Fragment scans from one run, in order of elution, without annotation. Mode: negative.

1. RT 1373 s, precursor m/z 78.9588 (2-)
78.9588 100

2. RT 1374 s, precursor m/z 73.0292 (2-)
51.5361 1
52.1904 1
58.3998 1
58.7285 1
61.2265 1
62.6541 1
62.7039 1
63.2068 1
64.4606 1
65.0725 1
66.4402 1
67.4198 1
67.5858 1
73.0292 100
74.7052 1
75.4056 2
76.4699 1
82.2133 1

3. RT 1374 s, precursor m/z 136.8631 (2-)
59.0133 2
66.0345 1
67.0297 1
78.9587 1
91.6322 1
92.9769 3
93.0345 2
94.9806 1
96.0092 1
119.0251 1
136.8630 100

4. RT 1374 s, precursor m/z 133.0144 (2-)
71.0135 35
72.9928 9
89.0242 6
115.0037 100
133.0143 37

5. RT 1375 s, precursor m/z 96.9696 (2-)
78.9588 100
96.9696 23

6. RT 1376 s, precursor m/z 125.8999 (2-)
125.8999 100

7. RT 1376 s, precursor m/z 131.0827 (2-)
59.0133 1
64.9707 1
72.9929 1
74.2331 1
81.5665 1
83.0612 1
85.0656 1
87.0450 7
103.7962 1
113.0244 1
113.9578 1
118.2858 1
131.0827 100
137.2370 1
139.0865 1

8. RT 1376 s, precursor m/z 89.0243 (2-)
57.9624 1
59.0133 8
64.4412 1
70.2876 1
71.0134 2
71.6763 1
77.2572 1
79.6828 1
89.0243 100

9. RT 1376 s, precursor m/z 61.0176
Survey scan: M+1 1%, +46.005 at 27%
60.9881 1
61.0176 100

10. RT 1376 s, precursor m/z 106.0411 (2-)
54.7082 1
55.5011 1
62.4436 1
63.7388 1
64.0188 6
65.0141 11
65.9980 1
68.1980 1
80.6358 1
80.8592 1
92.5249 1
93.7053 1
106.0411 100

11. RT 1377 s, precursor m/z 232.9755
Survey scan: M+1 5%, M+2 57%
59.0133 100
188.9858 7

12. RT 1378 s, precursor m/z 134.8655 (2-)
134.8655 100
135.0452 2

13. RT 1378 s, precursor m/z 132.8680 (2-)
59.0132 1
71.0135 6
72.9927 1
89.0242 1
115.0038 13
132.8680 100

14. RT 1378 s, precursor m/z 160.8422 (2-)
59.0132 1
73.0291 1
145.8909 2
160.8423 100

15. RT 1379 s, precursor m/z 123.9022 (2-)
123.9022 100
124.0518 1

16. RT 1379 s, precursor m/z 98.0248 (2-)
53.5138 1
54.6025 1
58.9007 1
59.4528 1
64.1329 1
70.0293 2
71.1641 1
98.0248 100
106.4991 1

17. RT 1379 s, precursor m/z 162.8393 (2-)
119.0502 2
162.8393 100

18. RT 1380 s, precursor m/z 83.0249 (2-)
52.9616 1
53.4735 1
56.5085 1
57.8121 1
59.6638 1
61.6933 1
62.9076 1
65.0141 9
65.9981 1
66.1056 1
67.2106 1
67.3891 1
68.0012 8
70.8788 1
72.1196 1
81.0344 1
83.0249 100
85.8167 1
91.6327 2
92.5739 1
96.0823 1
104.1906 1

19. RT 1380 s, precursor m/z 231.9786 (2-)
59.0133 100
187.9888 8

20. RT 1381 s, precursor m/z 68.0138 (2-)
50.0030 57
65.9981 3
68.0138 100

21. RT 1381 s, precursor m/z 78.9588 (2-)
78.9588 100

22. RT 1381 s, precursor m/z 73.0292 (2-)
61.7213 1
73.0292 100
85.7529 1

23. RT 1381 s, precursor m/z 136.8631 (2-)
59.0133 2
66.0345 1
67.0297 1
78.9589 1
92.9770 2
93.0346 2
94.9807 1
96.0091 1
119.0252 1
136.8630 100

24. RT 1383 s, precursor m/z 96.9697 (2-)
78.9588 100
96.9696 24

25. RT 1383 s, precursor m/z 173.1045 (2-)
131.0827 100
154.9476 19
156.0781 4
173.1046 8

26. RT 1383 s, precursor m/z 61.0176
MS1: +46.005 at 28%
60.9881 1
61.0176 100

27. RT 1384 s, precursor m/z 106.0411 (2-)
57.2885 1
60.7675 1
60.7691 1
64.0188 8
65.0141 10
70.2042 1
73.8186 1
87.4296 1
87.8130 1
100.2125 1
106.0411 100
115.5624 1
115.8160 1

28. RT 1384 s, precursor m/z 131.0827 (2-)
51.6076 1
55.9323 1
57.5902 1
59.0133 3
63.4196 1
66.0431 1
66.2374 1
67.2997 1
71.9543 1
73.2170 1
84.5339 1
87.0451 15
91.6323 2
98.1554 1
99.1216 1
110.6997 2
114.0710 1
120.0375 2
127.3139 1
131.0827 100

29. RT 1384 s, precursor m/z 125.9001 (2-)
65.9980 1
125.8999 100

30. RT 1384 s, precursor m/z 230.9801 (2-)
59.0133 100
132.8678 4
186.9906 7

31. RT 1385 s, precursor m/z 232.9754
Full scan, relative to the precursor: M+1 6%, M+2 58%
59.0133 100
188.9858 6

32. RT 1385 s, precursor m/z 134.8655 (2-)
134.8655 100
135.0200 1
135.0451 1

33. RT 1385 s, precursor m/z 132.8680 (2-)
59.0132 1
71.0135 5
72.9928 1
89.0244 1
115.0037 11
132.8680 100

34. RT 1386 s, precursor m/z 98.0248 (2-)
52.2784 1
54.9627 1
54.9641 1
55.2137 1
56.2543 1
56.5350 1
61.9434 1
66.6306 1
70.0295 1
77.2913 1
80.0140 2
82.9254 1
90.0774 1
94.9113 1
98.0248 100
99.7872 1

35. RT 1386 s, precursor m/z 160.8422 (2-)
59.0132 1
71.0134 1
73.0291 1
91.6339 1
105.9835 1
116.9492 1
145.8910 2
160.8423 100

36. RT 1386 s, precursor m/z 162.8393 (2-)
119.0502 3
147.8928 1
162.8393 100

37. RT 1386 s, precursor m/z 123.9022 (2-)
82.0408 1
123.9022 100

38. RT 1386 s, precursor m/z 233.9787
59.0133 100
60.0167 32
189.9890 6

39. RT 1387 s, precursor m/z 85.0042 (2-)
52.9702 2
53.3260 2
57.9928 9
58.6043 2
63.1500 2
63.3052 2
63.4322 2
85.0042 100
94.4971 2
96.2038 2
101.1421 2
103.1215 2

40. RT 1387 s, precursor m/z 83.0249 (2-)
50.4893 1
55.5341 1
60.6132 1
65.0141 9
65.6287 1
65.9981 1
68.0012 5
81.0343 1
83.0249 100
85.6072 1
85.6284 1
89.1411 1
93.7347 1
99.7356 1
104.4956 1

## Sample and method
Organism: Mus musculus
Acquired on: Thermo Exactive Plus Orbitrap
Study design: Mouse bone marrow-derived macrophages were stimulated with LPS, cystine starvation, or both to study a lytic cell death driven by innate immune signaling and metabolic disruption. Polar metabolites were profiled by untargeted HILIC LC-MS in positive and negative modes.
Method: HILIC, negative mode
Genotype: wild type
Treatment: LPS
Time: 9 h
Material: bone marrow-derived macrophages
Study: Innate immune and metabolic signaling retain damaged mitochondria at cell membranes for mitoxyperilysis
